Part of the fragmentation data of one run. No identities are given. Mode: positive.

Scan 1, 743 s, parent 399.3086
144.0923 = 1000
217.1030 = 997
399.3042 = 719
43.0530 = 666
260.1049 = 527
221.0825 = 514
322.3397 = 495
110.9763 = 407
97.9668 = 321
209.0935 = 303

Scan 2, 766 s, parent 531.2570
531.2565 = 1000
359.9348 = 720
448.4645 = 527
114.9702 = 384
161.0178 = 344
69.0671 = 332
431.2057 = 325
528.0944 = 105
529.0065 = 105
69.0786 = 84

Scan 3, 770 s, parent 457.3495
457.3504 = 1000
399.3091 = 139
60.0435 = 131
57.0682 = 120
131.0810 = 105
145.0983 = 76
98.0210 = 50

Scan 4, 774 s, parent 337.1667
170.9940 = 1000
211.0256 = 470
225.0411 = 467
182.0807 = 439
239.0546 = 419
153.0198 = 404
167.0372 = 346
337.1639 = 301
185.0114 = 293
182.9954 = 244

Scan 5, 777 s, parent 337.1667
337.1674 = 1000
170.9944 = 228
225.0410 = 212
211.0252 = 127
247.0977 = 89
335.1494 = 85
199.0258 = 80
253.0726 = 50
209.0823 = 49
277.0741 = 49

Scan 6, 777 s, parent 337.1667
170.9946 = 1000
185.0099 = 361
156.9789 = 285
239.0562 = 235
182.9937 = 224
109.0997 = 203
124.9887 = 187
225.0435 = 183
165.0199 = 183
153.0192 = 180

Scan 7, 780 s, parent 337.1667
337.1658 = 1000
211.0268 = 144
275.1268 = 110
227.0549 = 72
211.0005 = 67
281.1080 = 53
225.0383 = 53
209.0073 = 51
209.0831 = 46
257.0797 = 45

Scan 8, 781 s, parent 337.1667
112.9889 = 1000
122.9730 = 971
136.9892 = 794
98.9738 = 685
127.0052 = 495
191.0331 = 489
55.0530 = 466
96.0868 = 429
113.9916 = 399
175.0117 = 378

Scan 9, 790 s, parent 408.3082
250.1775 = 1000
221.1749 = 896
81.0178 = 474
266.1722 = 323
362.3028 = 168
406.2917 = 127
220.1659 = 111
206.1508 = 109
222.1818 = 65
150.0892 = 63

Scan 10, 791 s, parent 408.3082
81.0179 = 1000
250.1777 = 556
94.0258 = 235
206.1509 = 175
178.1200 = 127
266.1728 = 114
221.1746 = 107
150.0890 = 106
164.1043 = 88
248.1617 = 73

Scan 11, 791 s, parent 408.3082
81.0176 = 1000
94.0259 = 756
95.0340 = 169
67.0023 = 77
67.0554 = 68
192.1321 = 64
178.1189 = 60
122.0582 = 55
108.0417 = 53
332.0521 = 35

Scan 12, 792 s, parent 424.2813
237.1487 = 1000
96.9919 = 176
266.1512 = 172
422.2687 = 83
109.9986 = 58
295.1922 = 41
383.1789 = 33
383.2086 = 32
222.1260 = 30
335.8232 = 29

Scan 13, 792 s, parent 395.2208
313.1677 = 1000
354.1914 = 298
354.2340 = 96
199.0242 = 52
322.1518 = 48
171.9882 = 45
328.1841 = 42
211.0986 = 38
315.0901 = 34
229.0732 = 28

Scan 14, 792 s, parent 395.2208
98.9615 = 1000
112.9893 = 514
153.0216 = 269
124.9885 = 250
156.9778 = 196
158.9963 = 114
136.9883 = 108
173.0083 = 91
127.0041 = 87
131.9720 = 84

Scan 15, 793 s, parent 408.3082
221.1755 = 1000
250.1781 = 819
81.0181 = 367
266.1732 = 300
362.3034 = 172
406.2936 = 156
206.1509 = 75
220.1675 = 74
178.1209 = 59
164.1050 = 55

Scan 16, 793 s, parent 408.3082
81.0182 = 1000
250.1778 = 679
94.0265 = 282
266.1727 = 218
206.1521 = 152
178.1203 = 134
192.1357 = 130
248.1631 = 119
136.0726 = 113
150.0891 = 100

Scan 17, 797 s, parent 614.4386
614.4401 = 1000
596.4238 = 577
233.0502 = 136
314.0839 = 132
387.2956 = 117
492.1567 = 72
414.2498 = 69
59.0595 = 67
467.2685 = 67
45.0320 = 40

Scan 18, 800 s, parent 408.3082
221.1750 = 1000
250.1778 = 792
81.0179 = 484
266.1731 = 358
362.3018 = 235
220.1677 = 124
206.1507 = 107
94.0261 = 73
178.1185 = 70
192.1332 = 57

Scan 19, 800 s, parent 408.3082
81.0183 = 1000
250.1769 = 509
94.0264 = 392
150.0890 = 254
206.1510 = 181
164.1040 = 165
178.1202 = 149
221.1748 = 143
136.0733 = 138
108.0411 = 84

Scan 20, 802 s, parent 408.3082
221.1750 = 1000
250.1782 = 822
266.1725 = 267
81.0183 = 206
220.1677 = 109
164.1054 = 100
249.1694 = 92
362.3028 = 83
206.1511 = 77
94.0261 = 55

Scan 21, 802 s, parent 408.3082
81.0181 = 1000
94.0261 = 823
250.1774 = 793
164.1057 = 275
178.1199 = 210
137.0806 = 198
221.1750 = 159
136.0729 = 151
206.1512 = 143
122.0567 = 136

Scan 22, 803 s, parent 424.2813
237.1482 = 1000
96.9913 = 406
266.1523 = 347
363.2876 = 128
424.2854 = 102
383.2075 = 87
364.2697 = 71
195.0997 = 47
398.8540 = 44
378.2053 = 41

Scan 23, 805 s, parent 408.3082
81.0179 = 1000
250.1767 = 653
94.0259 = 504
178.1201 = 460
321.2101 = 404
206.1507 = 221
221.1747 = 220
137.0802 = 161
150.0889 = 157
151.0951 = 149

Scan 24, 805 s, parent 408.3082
94.0258 = 1000
81.0179 = 979
321.2111 = 725
131.1624 = 326
129.0671 = 283
89.0576 = 250
124.9917 = 166
178.1213 = 151
95.0158 = 147
159.0533 = 118

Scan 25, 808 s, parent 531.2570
531.2535 = 1000
469.2548 = 284
264.0242 = 174
513.3935 = 140
503.2591 = 45
469.3011 = 35

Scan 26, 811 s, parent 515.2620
323.2276 = 1000
101.0587 = 882
388.1983 = 719
515.2631 = 662
319.1371 = 358
487.2711 = 280
141.0135 = 270
128.0786 = 139
277.0204 = 95
323.2760 = 86

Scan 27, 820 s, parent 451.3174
451.3182 = 1000
152.1030 = 135
391.2445 = 77
415.3506 = 65
84.0408 = 55
269.1638 = 48

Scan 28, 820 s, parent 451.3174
197.0784 = 1000
197.9227 = 754
204.1259 = 639
112.0845 = 575
177.1520 = 507
405.2914 = 233
405.8562 = 152
197.1070 = 150
197.1517 = 36

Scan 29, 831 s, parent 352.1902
352.1920 = 1000
216.0648 = 857
270.1130 = 259
105.0700 = 176
204.0645 = 175
282.1117 = 157
265.1088 = 120
212.0667 = 119
290.1918 = 104
296.1292 = 70

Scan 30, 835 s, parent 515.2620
268.1400 = 1000
160.1322 = 748
515.2679 = 743
60.0630 = 723
487.1986 = 551
470.4036 = 491
313.1882 = 438
357.2924 = 332
407.1718 = 129
371.1787 = 57

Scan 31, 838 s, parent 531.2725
119.0850 = 1000
133.0643 = 225
263.1261 = 112
490.2057 = 103
277.1066 = 101
463.2865 = 80
496.2210 = 75
69.0325 = 73
397.1992 = 52
337.1410 = 52

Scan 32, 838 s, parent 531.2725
119.0847 = 1000
133.0647 = 217
81.0329 = 110
91.0528 = 74
104.0606 = 71
85.0275 = 62
77.0375 = 58
135.0778 = 53
83.0517 = 48
133.1004 = 45

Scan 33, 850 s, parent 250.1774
136.0752 = 1000
162.1281 = 954
121.0868 = 434
181.0869 = 363
124.0579 = 69

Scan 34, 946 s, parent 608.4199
608.4167 = 1000
310.3121 = 452
123.1141 = 416
81.0687 = 284
556.4559 = 245
301.2346 = 172
57.0693 = 168
563.0363 = 153
310.3359 = 117
545.5622 = 112

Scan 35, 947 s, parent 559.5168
559.5181 = 1000
59.0586 = 137
107.0824 = 128
80.9497 = 124
44.0480 = 104
133.0831 = 84
436.4499 = 84
499.8099 = 50
321.1741 = 41
66.9524 = 25

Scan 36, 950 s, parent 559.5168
559.5160 = 1000
293.9350 = 43
556.6061 = 13

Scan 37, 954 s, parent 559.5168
559.5186 = 1000
189.1221 = 102
319.1852 = 94
59.0593 = 56
446.3683 = 19
556.2456 = 11
520.9791 = 7
319.2815 = 6
533.2415 = 5

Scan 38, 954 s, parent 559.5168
559.5178 = 1000
59.0595 = 132
124.0852 = 116
531.4344 = 39
104.1277 = 36

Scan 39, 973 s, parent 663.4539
495.2659 = 1000
439.2029 = 561
383.1405 = 154
551.3293 = 118
327.0785 = 86
57.0691 = 83
440.2062 = 46
496.2669 = 29
97.1012 = 22

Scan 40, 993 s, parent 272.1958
272.1970 = 1000
158.0232 = 159
185.1320 = 138
88.0746 = 125
186.9422 = 23
185.1559 = 15
112.0776 = 14
129.8760 = 12
158.0484 = 11

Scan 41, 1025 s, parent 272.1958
272.1979 = 1000
88.0748 = 331
187.0335 = 178

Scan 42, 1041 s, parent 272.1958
88.0752 = 1000
272.1961 = 623
128.1056 = 421
85.0881 = 190
197.1274 = 162
185.1277 = 126

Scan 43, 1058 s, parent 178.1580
178.1590 = 1000
113.0821 = 13

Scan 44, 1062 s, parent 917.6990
97.1003 = 1000
339.1742 = 727
199.0982 = 663
253.1057 = 500
228.8313 = 453
444.2080 = 241
323.1828 = 208
636.3642 = 190
292.0350 = 123
607.8602 = 113

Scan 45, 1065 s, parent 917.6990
415.0910 = 1000
744.5797 = 956
319.2201 = 808
587.3493 = 744
734.4390 = 610
714.9221 = 508
857.6841 = 319
380.8227 = 306
415.1316 = 150
735.5911 = 125

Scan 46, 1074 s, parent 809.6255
809.6287 = 1000
553.3896 = 281
575.5000 = 148
598.4884 = 137
529.3847 = 119
597.4845 = 102
235.1272 = 79
605.3897 = 46
805.1277 = 41
804.8920 = 39

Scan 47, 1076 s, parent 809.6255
809.6275 = 1000
147.0899 = 154
474.0582 = 31
666.8457 = 27
700.5596 = 17
147.1354 = 16
521.3093 = 15
569.1210 = 14
804.4506 = 13
597.4875 = 11

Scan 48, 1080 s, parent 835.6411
835.6451 = 1000
59.0600 = 107
833.6940 = 8

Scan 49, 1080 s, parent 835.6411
835.6456 = 1000
553.3875 = 143
623.4980 = 101
195.1730 = 92
384.6580 = 78
235.1308 = 72
684.6039 = 67
533.4249 = 63
601.5137 = 57
554.8276 = 35

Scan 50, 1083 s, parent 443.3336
443.3351 = 1000
100.0743 = 106
339.2154 = 36
441.0248 = 11
100.1053 = 10
339.2437 = 9

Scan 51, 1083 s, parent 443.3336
66.0081 = 1000
443.3294 = 644
147.9984 = 262
147.0107 = 233
66.0338 = 123
148.0588 = 39

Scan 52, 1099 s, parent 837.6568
837.6628 = 1000
124.0853 = 76
769.9619 = 65
710.6970 = 39
74.0176 = 18
791.5694 = 17
774.1111 = 7
124.1132 = 6

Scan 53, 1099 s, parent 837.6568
837.6592 = 1000
796.9809 = 153
779.4844 = 134
555.3990 = 133
111.1141 = 125
753.2397 = 103
833.1680 = 87
709.3801 = 64
718.6943 = 62
440.2334 = 59

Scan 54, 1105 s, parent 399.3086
399.3092 = 1000
59.0602 = 265
185.0289 = 63
265.1596 = 32

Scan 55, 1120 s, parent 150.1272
150.1272 = 1000
132.0915 = 121

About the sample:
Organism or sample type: Aspergillus section Flavi
Mass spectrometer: Agilent Quadrupole Time-of-Flight LC/MS
Study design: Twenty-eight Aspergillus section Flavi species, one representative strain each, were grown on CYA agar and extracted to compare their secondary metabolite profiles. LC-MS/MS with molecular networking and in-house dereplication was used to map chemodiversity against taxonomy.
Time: 7 days
Medium: Czapek yeast agar (CYA)
Extract: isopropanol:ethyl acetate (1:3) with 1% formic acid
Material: agar culture plugs
Project: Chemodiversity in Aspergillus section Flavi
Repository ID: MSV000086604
